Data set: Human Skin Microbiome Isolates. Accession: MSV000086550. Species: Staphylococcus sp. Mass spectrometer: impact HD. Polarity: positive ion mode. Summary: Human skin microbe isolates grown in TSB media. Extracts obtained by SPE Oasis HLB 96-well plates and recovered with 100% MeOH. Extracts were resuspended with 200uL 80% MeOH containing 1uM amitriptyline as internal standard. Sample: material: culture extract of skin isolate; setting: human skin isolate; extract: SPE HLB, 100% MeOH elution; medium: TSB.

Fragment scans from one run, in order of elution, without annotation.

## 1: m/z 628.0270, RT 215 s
STRONG | 86.065, 136.051, 181.077, 231.155, 292.117
MEDIUM | 70.032, 169.113, 229.139, 275.090, 421.166

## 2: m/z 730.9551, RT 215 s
STRONG | 169.113, 197.110
MEDIUM | 231.155, 245.099, 409.202, 559.330, 559.828, 615.871, 616.373, 730.955

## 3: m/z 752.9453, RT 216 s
STRONG | 360.183
MEDIUM | 263.126, 361.187
WEAK | 264.129, 638.352, 751.438

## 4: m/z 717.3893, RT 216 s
STRONG | 245.098, 409.202, 508.274, 583.323
MEDIUM | 169.113, 310.129, 381.206, 455.261, 509.277, 584.326

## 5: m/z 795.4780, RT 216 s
STRONG | 86.066, 189.068, 211.127, 231.154, 280.152, 441.302, 795.477
MEDIUM | 183.129, 326.161, 393.243

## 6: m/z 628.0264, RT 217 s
STRONG | 86.066, 136.051, 181.077, 231.154, 292.118
MEDIUM | 70.032, 169.113, 197.110, 229.139, 421.166

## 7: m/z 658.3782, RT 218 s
STRONG | 245.099
MEDIUM | 342.172, 455.261, 583.323
WEAK | 70.032, 120.055, 211.126, 246.102, 472.289, 584.325

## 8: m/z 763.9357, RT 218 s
STRONG | 360.184
MEDIUM | 183.130, 211.127, 263.126, 361.186, 707.393, 707.894, 708.396, 763.936
WEAK | 189.068

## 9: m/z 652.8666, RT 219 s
STRONG | 169.113, 381.206, 409.202, 508.273, 583.323
MEDIUM | 116.044, 310.129, 342.172, 455.261, 584.325

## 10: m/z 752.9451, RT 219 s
STRONG | 360.183
MEDIUM | 263.126, 361.187
WEAK | 264.128, 751.438

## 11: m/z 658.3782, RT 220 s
STRONG | 245.099
MEDIUM | 342.171, 455.261, 583.322
WEAK | 70.032, 211.127, 246.102, 427.266, 472.288, 584.325

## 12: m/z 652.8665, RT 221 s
STRONG | 116.044, 169.113, 245.101, 342.172, 381.204, 409.203, 455.260, 508.274, 583.323
MEDIUM | 120.054

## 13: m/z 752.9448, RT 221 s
STRONG | 360.184
MEDIUM | 263.126, 361.187
WEAK | 70.032, 189.068, 211.126, 264.127, 362.191, 638.352, 751.438

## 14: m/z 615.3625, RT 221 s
STRONG | 116.044, 120.054, 211.127, 227.087, 342.172, 455.261, 583.323
MEDIUM | 70.032, 86.066, 245.113

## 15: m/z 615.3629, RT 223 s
STRONG | 70.032, 116.044, 120.054, 245.113, 342.172, 455.259, 583.322
MEDIUM | 195.095, 217.116, 226.103

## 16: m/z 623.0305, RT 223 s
STRONG | 540.004, 623.032
MEDIUM | 393.964, 413.970, 415.966, 455.983, 475.989, 477.986, 558.015
WEAK | 189.068

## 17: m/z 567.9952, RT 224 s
STRONG | 169.112
MEDIUM | 70.032, 86.066, 183.130, 197.110, 231.155, 338.125, 409.202, 437.198, 510.799

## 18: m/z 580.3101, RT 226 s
STRONG | 86.066, 169.112
MEDIUM | 70.032, 118.060, 167.061, 195.057, 197.110, 231.154, 424.207, 500.283

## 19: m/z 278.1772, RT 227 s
STRONG | 105.042, 117.043, 191.066, 218.092, 233.117
MEDIUM | 91.024, 155.063, 179.065, 203.067, 205.083

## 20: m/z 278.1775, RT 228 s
STRONG | 105.042, 117.043, 191.066, 205.083, 218.092, 233.117
MEDIUM | 91.024, 155.063, 179.065, 204.075

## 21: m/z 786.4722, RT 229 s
STRONG | 86.066, 231.154, 441.302
MEDIUM | 183.129, 189.069, 211.127, 393.241, 421.239, 478.263, 566.317

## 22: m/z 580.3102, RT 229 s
STRONG | 229.138, 239.124
MEDIUM | 70.032, 86.066, 118.059, 169.112, 183.129, 263.126
WEAK | 129.077, 230.140

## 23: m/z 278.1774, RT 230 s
STRONG | 91.024, 105.042, 117.043, 191.066, 205.083, 218.092, 233.116
MEDIUM | 155.063, 179.065, 203.068

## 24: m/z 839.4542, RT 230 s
STRONG | 409.202, 508.274, 583.324
MEDIUM | 227.086, 381.206, 410.206, 480.278, 489.234, 509.277, 607.345

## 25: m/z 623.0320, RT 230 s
STRONG | 540.004, 623.032
MEDIUM | 393.963, 413.971, 455.983, 475.989, 477.985, 558.015
WEAK | 331.945, 415.966

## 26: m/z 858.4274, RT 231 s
STRONG | 858.426
MEDIUM | 169.114, 409.204
WEAK | 183.128, 189.067, 211.126, 231.155, 437.196, 508.273, 727.356

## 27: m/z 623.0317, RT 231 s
STRONG | 540.004, 623.031
MEDIUM | 393.964, 455.983, 475.990, 477.986, 558.015
WEAK | 189.068, 413.971, 415.966

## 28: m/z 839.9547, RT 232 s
STRONG | 409.202, 508.274, 583.323
MEDIUM | 169.113, 227.087, 381.205, 489.234, 509.276, 584.321, 607.344

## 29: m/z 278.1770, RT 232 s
STRONG | 91.024, 105.041, 117.043, 191.066, 205.082, 218.092, 233.116
MEDIUM | 155.063, 203.068, 204.075

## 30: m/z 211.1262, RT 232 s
STRONG | 70.032, 98.031, 138.103, 154.051, 211.127
MEDIUM | 86.067, 114.064, 153.043, 155.132, 183.129

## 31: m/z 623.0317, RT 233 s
STRONG | 540.004, 623.032
MEDIUM | 393.963, 413.971, 415.966, 455.983, 475.989, 477.985, 558.016
WEAK | 331.944

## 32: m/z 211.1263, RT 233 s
STRONG | 70.032, 138.103, 154.052, 211.127
MEDIUM | 86.066, 98.030, 114.065, 183.129
WEAK | 153.041, 155.133

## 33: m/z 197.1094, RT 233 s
STRONG | 70.032, 154.051
MEDIUM | 98.031, 100.046, 124.086, 141.115, 153.043, 169.113, 197.109
WEAK | 137.047

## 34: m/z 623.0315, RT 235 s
STRONG | 540.004, 623.031
MEDIUM | 393.964, 413.971, 455.983, 475.990, 477.986, 558.015
WEAK | 331.944, 415.966

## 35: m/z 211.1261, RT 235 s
STRONG | 70.032, 98.031, 138.103, 154.051, 211.127
MEDIUM | 86.065, 114.064, 183.131
WEAK | 155.055, 155.131

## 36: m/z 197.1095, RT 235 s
STRONG | 98.031, 154.051
MEDIUM | 70.032, 124.086, 141.114, 169.113, 197.109
WEAK | 72.048, 98.946, 100.048

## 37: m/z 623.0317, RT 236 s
STRONG | 540.004, 623.032
MEDIUM | 393.963, 413.972, 455.982, 475.990, 477.985, 558.014
WEAK | 331.945, 415.966

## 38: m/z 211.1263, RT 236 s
STRONG | 70.032, 98.031, 114.064, 138.104, 154.051, 211.127
MEDIUM | 72.012, 86.065, 155.131, 183.129

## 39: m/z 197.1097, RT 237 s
STRONG | 154.051
MEDIUM | 70.032, 98.031, 124.086, 153.042, 169.113, 197.109
WEAK | 72.048, 137.046, 141.114

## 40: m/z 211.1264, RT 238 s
STRONG | 70.032, 98.031, 138.103, 154.051, 211.126
MEDIUM | 86.066, 114.063, 153.042, 155.131, 183.129

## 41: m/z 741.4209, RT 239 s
STRONG | 255.099, 283.095, 380.153
MEDIUM | 284.099, 381.157, 493.241
WEAK | 227.102, 256.102, 465.245, 494.243

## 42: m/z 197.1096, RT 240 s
STRONG | 70.032, 124.086, 154.052
MEDIUM | 72.047, 98.030, 141.115, 153.043, 169.111, 197.109
WEAK | 100.047

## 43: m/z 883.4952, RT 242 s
STRONG | 328.177
MEDIUM | 86.066, 120.054, 129.077, 186.104, 223.091, 370.167, 427.247, 530.234, 668.375

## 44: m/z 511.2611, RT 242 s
STRONG | 136.051, 184.187
MEDIUM | 70.031, 120.054, 129.077, 189.067, 209.172, 263.124, 278.101
WEAK | 226.138

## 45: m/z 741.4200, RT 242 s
STRONG | 255.099, 283.096, 380.153
MEDIUM | 227.102, 284.099, 381.158, 493.242
WEAK | 129.077, 530.235, 622.028

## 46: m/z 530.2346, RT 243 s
STRONG | 530.234
MEDIUM | 521.228, 521.729
WEAK | 136.051, 499.710, 508.223, 508.725, 512.223, 512.718, 522.227

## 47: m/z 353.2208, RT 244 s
STRONG | 353.220
MEDIUM | 351.206
WEAK | 84.050, 130.977, 148.990, 169.078, 193.078, 197.111, 259.155, 335.209

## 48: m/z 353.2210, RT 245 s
STRONG | 353.220
MEDIUM | 351.203
WEAK | 98.946, 148.989, 176.986, 197.110, 259.157, 333.191, 335.210, 336.213

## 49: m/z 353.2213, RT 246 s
STRONG | 353.221
MEDIUM | 351.203
WEAK | 105.042, 119.058, 145.077, 148.989, 158.974, 208.095, 259.154, 335.208

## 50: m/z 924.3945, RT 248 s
STRONG | 86.066, 537.243
MEDIUM | 211.035, 263.124, 409.113, 537.742, 845.848, 859.337, 901.883, 924.393

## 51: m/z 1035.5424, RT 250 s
STRONG | 1018.522, 1035.541
MEDIUM | 983.480, 999.520, 1000.512, 1001.497, 1017.533, 1019.519
WEAK | 455.316, 982.496

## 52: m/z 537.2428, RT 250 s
STRONG | 537.242
MEDIUM | 528.236, 528.736
WEAK | 263.125, 515.228, 515.734, 519.730, 522.234, 523.245, 529.238

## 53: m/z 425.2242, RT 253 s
STRONG | 425.223
WEAK | 130.977, 148.989, 167.002, 246.106, 259.080, 260.083, 313.165, 407.211, 408.215

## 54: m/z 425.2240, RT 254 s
STRONG | 425.224
WEAK | 112.964, 130.976, 148.990, 167.002, 259.079, 280.133, 333.129, 351.143, 407.214

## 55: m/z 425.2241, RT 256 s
STRONG | 130.977, 425.224
MEDIUM | 148.989, 167.002
WEAK | 98.946, 112.963, 259.082, 333.129, 351.142, 393.967

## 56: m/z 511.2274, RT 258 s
STRONG | 407.213
MEDIUM | 408.217
WEAK | 70.032, 120.054, 129.077, 136.050, 155.061, 213.072, 226.139, 409.221

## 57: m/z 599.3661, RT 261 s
STRONG | 299.246
MEDIUM | 300.251
WEAK | 129.076, 243.217, 301.105

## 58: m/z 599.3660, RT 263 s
STRONG | 299.247
MEDIUM | 300.248
WEAK | 70.032, 84.049, 120.055, 129.077, 136.051, 182.098, 301.104

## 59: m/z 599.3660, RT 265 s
STRONG | 299.246
MEDIUM | 300.252, 599.368
WEAK | 84.048, 86.065, 120.055, 129.077, 136.052, 182.098, 301.104

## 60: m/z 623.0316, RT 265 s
STRONG | 540.004, 623.032
MEDIUM | 393.964, 413.971, 455.983, 475.989, 477.985, 558.015
WEAK | 331.944, 415.966
